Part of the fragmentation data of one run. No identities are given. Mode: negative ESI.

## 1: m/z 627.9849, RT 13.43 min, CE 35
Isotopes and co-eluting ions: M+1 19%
- 210.9487  26
- 268.0651  6
- 283.0787  7
- 303.9070  7
- 305.1258  6
- 305.9760  10
- 320.0883  15
- 321.1671  23
- 322.2283  9
- 344.1494  68
- 345.1555  12
- 362.1680  20
- 373.2061  7
- 395.1860  9
- 435.1382  16
- 436.0109  43
- 452.2331  15
- 458.0567  6
- 459.3246  6
- 465.3970  5
- 476.2191  100
- 524.3033  4
- 529.1159  4
- 530.2374  16
- 539.2498  6
- 584.0412  10
- 609.4601  7
- 610.2798  11

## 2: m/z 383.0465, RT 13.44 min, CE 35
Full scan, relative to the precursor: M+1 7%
- 110.9887  4
- 130.8717  2
- 164.1196  3
- 190.9558  12
- 220.9540  5
- 237.0728  3
- 266.2820  12
- 267.1925  2
- 320.0696  3
- 321.3113  7
- 323.0820  19
- 327.1910  2
- 341.2006  100
- 365.1820  27

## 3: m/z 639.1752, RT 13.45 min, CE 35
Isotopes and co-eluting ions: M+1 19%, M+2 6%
- 268.1635  5
- 269.2913  2
- 286.1024  18
- 287.1712  7
- 302.0760  5
- 318.1122  15
- 319.1076  7
- 320.1154  100
- 321.2281  31
- 352.0629  29
- 353.1686  9
- 510.1815  62
- 511.2325  33
- 621.2365  30
- 622.2707  19

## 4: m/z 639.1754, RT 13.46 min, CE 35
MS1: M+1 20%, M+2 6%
- 268.0474  6
- 286.1163  23
- 302.0933  6
- 318.1251  13
- 320.2242  100
- 352.1733  33
- 492.2597  4
- 510.2481  66
- 621.1878  33

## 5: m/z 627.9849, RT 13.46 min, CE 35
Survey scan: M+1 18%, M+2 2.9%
- 199.9179  5
- 210.9655  15
- 269.1334  3
- 283.0084  4
- 304.1884  4
- 305.0688  8
- 320.1705  9
- 321.1393  4
- 322.1686  4
- 344.1224  44
- 362.1066  14
- 395.1338  5
- 435.3261  17
- 436.0845  100
- 437.1537  6
- 452.2463  4
- 458.2677  6
- 476.2685  73
- 477.0603  11
- 530.1387  14
- 539.6365  5
- 550.1369  3
- 564.4770  3
- 583.3838  10
- 584.2885  3
- 608.9668  14
- 609.8734  17
- 610.5847  4

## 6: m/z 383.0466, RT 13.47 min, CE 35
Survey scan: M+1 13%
- 131.8860  3
- 191.0659  4
- 191.7802  5
- 199.8049  5
- 210.1456  4
- 211.0253  2
- 239.1075  8
- 252.9159  8
- 261.3036  6
- 265.9846  19
- 267.2361  17
- 268.1760  12
- 277.3389  3
- 293.1768  11
- 320.9974  5
- 323.0458  53
- 331.1311  11
- 338.9311  8
- 341.1814  100
- 352.1712  3
- 364.3676  24
- 365.0564  57

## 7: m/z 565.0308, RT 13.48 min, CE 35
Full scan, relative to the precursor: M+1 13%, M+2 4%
- 329.0847  2
- 341.0948  16
- 373.0578  100
- 374.0711  3
- 521.0848  10
- 547.1098  5

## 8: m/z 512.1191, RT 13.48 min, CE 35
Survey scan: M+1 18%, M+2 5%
- 163.0892  7
- 191.0138  4
- 193.0630  6
- 227.1815  7
- 247.2121  6
- 268.2482  6
- 286.2396  11
- 287.1483  15
- 299.9650  5
- 303.1080  5
- 306.3062  7
- 318.0855  88
- 319.1382  100
- 320.2252  39
- 352.1134  38
- 353.1024  14
- 362.1658  6
- 364.9528  6
- 365.8771  8
- 378.1357  5
- 379.3654  8
- 382.1061  5
- 405.8974  7
- 449.8255  6
- 468.0026  20
- 478.7419  6
- 493.5385  25
- 494.2234  33

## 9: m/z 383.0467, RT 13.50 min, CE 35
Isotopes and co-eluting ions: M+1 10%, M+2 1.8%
- 130.8639  7
- 178.9769  7
- 224.2533  4
- 235.1188  3
- 242.0565  8
- 254.0218  5
- 266.0455  4
- 267.1152  52
- 275.1267  5
- 303.0867  19
- 318.8626  3
- 323.0318  12
- 331.2172  7
- 338.9899  42
- 341.1907  100
- 347.0564  10
- 365.2144  74
- 366.6821  8

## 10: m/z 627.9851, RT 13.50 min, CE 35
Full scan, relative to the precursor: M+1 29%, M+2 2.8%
- 211.0450  2
- 322.1576  3
- 332.9624  10
- 344.1108  3
- 395.2000  3
- 417.7354  3
- 418.7537  3
- 435.9668  18
- 437.0461  100
- 477.3326  5
- 499.2262  4
- 524.0864  3
- 530.2298  3
- 531.1132  25
- 538.6754  3
- 573.1517  3
- 584.4993  3
- 610.7393  8
- 611.5438  2

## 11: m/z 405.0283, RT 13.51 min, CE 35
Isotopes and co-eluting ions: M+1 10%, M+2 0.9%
- 172.9734  2
- 190.9747  100
- 197.0088  4
- 257.0663  2
- 282.9852  3
- 301.0347  14
- 387.1263  20

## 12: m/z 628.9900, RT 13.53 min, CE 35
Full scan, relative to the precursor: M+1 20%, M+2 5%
- 229.0468  3
- 303.9501  2
- 332.9146  10
- 374.0749  3
- 435.9647  12
- 436.9734  100
- 524.3824  4
- 530.3269  14
- 531.2454  23
- 541.0873  2
- 610.1159  10

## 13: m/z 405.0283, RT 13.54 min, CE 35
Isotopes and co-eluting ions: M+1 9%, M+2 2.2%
- 172.9788  3
- 191.0231  100
- 257.0384  5
- 300.9170  23
- 386.9158  23

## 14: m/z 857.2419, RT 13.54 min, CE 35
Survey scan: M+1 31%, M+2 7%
- 339.1606  8
- 474.1003  10
- 483.0410  6
- 492.2896  20
- 513.5756  23
- 641.2658  11
- 666.3137  100
- 668.1166  12
- 685.1424  9
- 729.4938  13
- 814.4937  9
- 822.3967  44
- 839.4042  27
- 840.0385  83

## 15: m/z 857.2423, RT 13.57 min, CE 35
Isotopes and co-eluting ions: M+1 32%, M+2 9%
- 295.0294  36
- 373.0165  41
- 414.6857  41
- 429.1495  36
- 511.7634  82
- 514.6594  15
- 535.1577  16
- 549.3173  17
- 612.2809  25
- 623.4683  62
- 627.0874  49
- 664.9673  76
- 666.0704  19
- 681.8825  13
- 728.1951  29
- 732.3349  67
- 795.1980  19
- 838.3101  100
- 839.3106  73

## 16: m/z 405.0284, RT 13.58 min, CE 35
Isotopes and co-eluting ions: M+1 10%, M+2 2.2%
- 173.0360  4
- 190.9763  100
- 196.9116  5
- 282.9631  4
- 301.0875  16
- 387.0184  21

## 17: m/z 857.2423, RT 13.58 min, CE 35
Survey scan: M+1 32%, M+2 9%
- 268.2130  28
- 310.0610  20
- 373.7951  19
- 521.9313  20
- 566.1762  14
- 665.9953  100
- 729.2512  20
- 822.4699  26
- 840.3820  77

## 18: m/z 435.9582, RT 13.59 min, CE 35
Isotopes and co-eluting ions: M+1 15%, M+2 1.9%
- 199.9302  12
- 200.9557  3
- 213.9737  3
- 229.0754  14
- 244.0355  5
- 258.0212  46
- 259.0432  8
- 286.0081  6
- 288.1473  4
- 289.9725  2
- 301.8537  36
- 302.9865  6
- 315.0763  8
- 320.2549  25
- 321.2553  3
- 329.2738  4
- 329.9971  4
- 331.9108  100
- 333.0462  64
- 345.7726  25
- 346.9040  3
- 373.8984  3
- 391.9333  44
- 393.0103  5
- 399.9947  3
- 401.0747  2
- 417.9148  86
- 419.0712  33

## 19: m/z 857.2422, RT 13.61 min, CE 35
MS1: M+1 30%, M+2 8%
- 306.2919  7
- 323.0561  6
- 323.7554  7
- 363.7938  21
- 437.3535  19
- 459.0998  9
- 482.9170  16
- 510.0936  41
- 512.9868  22
- 535.3147  6
- 550.2565  20
- 593.0349  10
- 626.9825  100
- 664.2031  37
- 665.2573  33
- 741.1426  7
- 837.8122  27
- 840.6804  9

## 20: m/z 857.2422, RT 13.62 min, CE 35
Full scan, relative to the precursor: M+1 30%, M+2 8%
- 430.1187  62
- 454.1194  16
- 516.0465  7
- 526.9171  15
- 537.6202  13
- 538.2787  11
- 539.5667  30
- 627.1178  12
- 645.9038  64
- 666.1231  100
- 683.9398  49
- 759.3058  14
- 784.2773  15
- 796.3759  31
- 814.1581  87

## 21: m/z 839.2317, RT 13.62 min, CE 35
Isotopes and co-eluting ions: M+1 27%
- 390.1869  15
- 496.0671  19
- 496.9973  29
- 514.1743  12
- 517.2069  36
- 550.0469  15
- 620.1006  38
- 631.5242  8
- 635.5552  18
- 636.5062  10
- 646.8660  100
- 659.6773  22
- 664.7536  36
- 677.1693  41
- 678.3909  9
- 794.4551  19
- 795.5693  17
- 817.5450  15
- 822.4758  52

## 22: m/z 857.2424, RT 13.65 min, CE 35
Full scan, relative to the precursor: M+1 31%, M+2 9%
- 373.0380  12
- 497.2646  10
- 514.0063  10
- 527.1841  44
- 534.2493  14
- 536.2261  15
- 663.3940  20
- 664.2281  8
- 665.2008  100
- 700.6043  10
- 720.1050  39
- 727.3848  10
- 838.2739  30
- 839.0447  30

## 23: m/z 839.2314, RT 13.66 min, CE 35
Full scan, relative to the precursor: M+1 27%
- 407.9683  25
- 418.1041  20
- 552.5543  52
- 630.4697  21
- 633.3788  21
- 741.1752  88
- 777.0862  34
- 795.5833  100
- 820.8192  27
- 821.4672  87

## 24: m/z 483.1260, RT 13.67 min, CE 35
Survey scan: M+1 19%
- 187.0928  3
- 215.0770  6
- 241.1349  7
- 259.0774  13
- 285.1280  4
- 303.1345  100
- 367.1647  2
- 465.1447  11

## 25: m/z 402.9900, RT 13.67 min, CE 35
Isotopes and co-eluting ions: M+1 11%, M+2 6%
- 128.9435  7
- 172.9285  100
- 190.9935  23
- 229.0206  5
- 298.9263  3
- 305.3233  3
- 341.1355  5
- 357.2982  3
- 358.8562  7
- 385.0233  9

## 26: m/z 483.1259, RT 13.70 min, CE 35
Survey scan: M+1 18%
- 187.1586  3
- 215.0608  7
- 241.0524  9
- 259.1775  12
- 285.0413  4
- 303.1171  100
- 465.1903  13

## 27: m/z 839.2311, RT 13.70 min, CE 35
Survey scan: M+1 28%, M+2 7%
- 308.3098  18
- 362.0157  25
- 363.0137  14
- 444.1482  24
- 453.1638  24
- 478.8386  25
- 495.9974  29
- 497.0710  100
- 637.2372  27
- 646.9611  16
- 665.4544  15
- 666.2914  10
- 701.6656  78
- 740.8271  44
- 792.9351  15
- 820.2239  25
- 821.3449  49

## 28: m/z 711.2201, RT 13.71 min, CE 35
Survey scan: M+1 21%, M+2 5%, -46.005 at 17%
- 239.1227  3
- 268.9179  5
- 325.2552  3
- 327.8626  2
- 368.9685  3
- 392.0928  3
- 481.0616  15
- 505.4483  3
- 519.0616  8
- 537.1409  15
- 577.1503  4
- 622.9260  9
- 665.3724  100
- 666.4391  2
- 674.1843  13
- 692.9233  9
- 702.3611  3

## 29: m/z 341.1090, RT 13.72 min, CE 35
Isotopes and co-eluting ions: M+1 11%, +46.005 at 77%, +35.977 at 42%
- 100.9656  5
- 112.9184  15
- 118.9823  14
- 125.0942  2
- 130.9651  7
- 143.0113  24
- 148.9472  4
- 160.9788  22
- 178.9346  100
- 280.8599  2
- 297.0518  3

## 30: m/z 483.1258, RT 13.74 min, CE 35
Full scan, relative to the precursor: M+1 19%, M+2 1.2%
- 187.1205  3
- 215.0873  7
- 241.0417  10
- 259.1462  11
- 285.0141  4
- 303.1127  100
- 465.1286  12

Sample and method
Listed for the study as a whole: food metagenome, blank sample
MS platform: LTQ-FT (Thermo Fisher Scientific)
Run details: organism: food metagenome; food: Tofu
Project: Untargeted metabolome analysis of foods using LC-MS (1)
